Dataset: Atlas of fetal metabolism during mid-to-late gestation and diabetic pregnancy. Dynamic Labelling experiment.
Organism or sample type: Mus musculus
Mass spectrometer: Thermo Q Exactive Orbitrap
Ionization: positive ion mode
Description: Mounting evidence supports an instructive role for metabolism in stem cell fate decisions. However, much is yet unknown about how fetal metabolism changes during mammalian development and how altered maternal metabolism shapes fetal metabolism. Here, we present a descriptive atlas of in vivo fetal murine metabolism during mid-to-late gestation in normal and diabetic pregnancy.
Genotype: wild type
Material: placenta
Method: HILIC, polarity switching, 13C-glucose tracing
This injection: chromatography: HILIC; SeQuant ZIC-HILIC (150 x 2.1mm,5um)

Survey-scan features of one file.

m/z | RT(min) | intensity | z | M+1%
798.953 | 8.33 | 5.0e4 | - | -
148.071 | 8.33 | 4.5e4 | - | -
639.121 | 8.33 | 3.7e4 | - | -
268.102 | 8.33 | 3.4e4 | - | -
212.103 | 8.33 | 3.4e4 | - | -
142.020 | 8.33 | 2.7e4 | - | -
732.458 | 8.33 | 2.7e4 | - | -
591.035 | 8.33 | 2.5e4 | - | -
245.073 | 8.33 | 2.5e4 | - | -
230.186 | 8.33 | 2.5e4 | - | -
253.007 | 8.33 | 2.4e4 | - | -
743.044 | 8.33 | 2.2e4 | - | -
891.556 | 8.33 | 1.9e4 | - | -
106.050 | 8.33 | 1.8e4 | - | -
559.155 | 8.33 | 1.8e4 | - | -
732.791 | 8.33 | 1.4e4 | - | -
420.161 | 8.33 | 1.3e4 | - | -
732.205 | 8.33 | 1.3e4 | 2 | 135
891.454 | 8.33 | 1.3e4 | - | -
798.587 | 8.33 | 1.2e4 | - | -
976.161 | 8.33 | 1.1e4 | 3 | 148
137.065 | 8.33 | 8.2e3 | - | -
743.380 | 8.33 | 7.4e3 | - | -
990.503 | 8.33 | 7.1e3 | - | -
137.045 | 8.38 | 7.1e4 | - | -
349.053 | 8.38 | 3.1e4 | - | -
799.136 | 8.38 | 2.8e4 | - | -
810.504 | 8.38 | 2.2e4 | - | -
878.548 | 8.38 | 1.8e4 | 2 | 84
422.223 | 8.38 | 1.6e4 | - | -
743.128 | 8.38 | 1.3e4 | - | -
424.984 | 8.38 | 1.1e4 | - | -
87.056 | 8.38 | 5.7e3 | - | -
283.966 | 8.43 | 3.0e4 | - | -
305.948 | 8.43 | 2.9e4 | - | -
377.144 | 8.43 | 1.7e4 | - | -
134.044 | 8.43 | 1.7e4 | - | -
357.054 | 8.43 | 1.5e4 | - | -
321.921 | 8.43 | 1.2e4 | - | -
743.214 | 8.43 | 9.6e3 | - | -
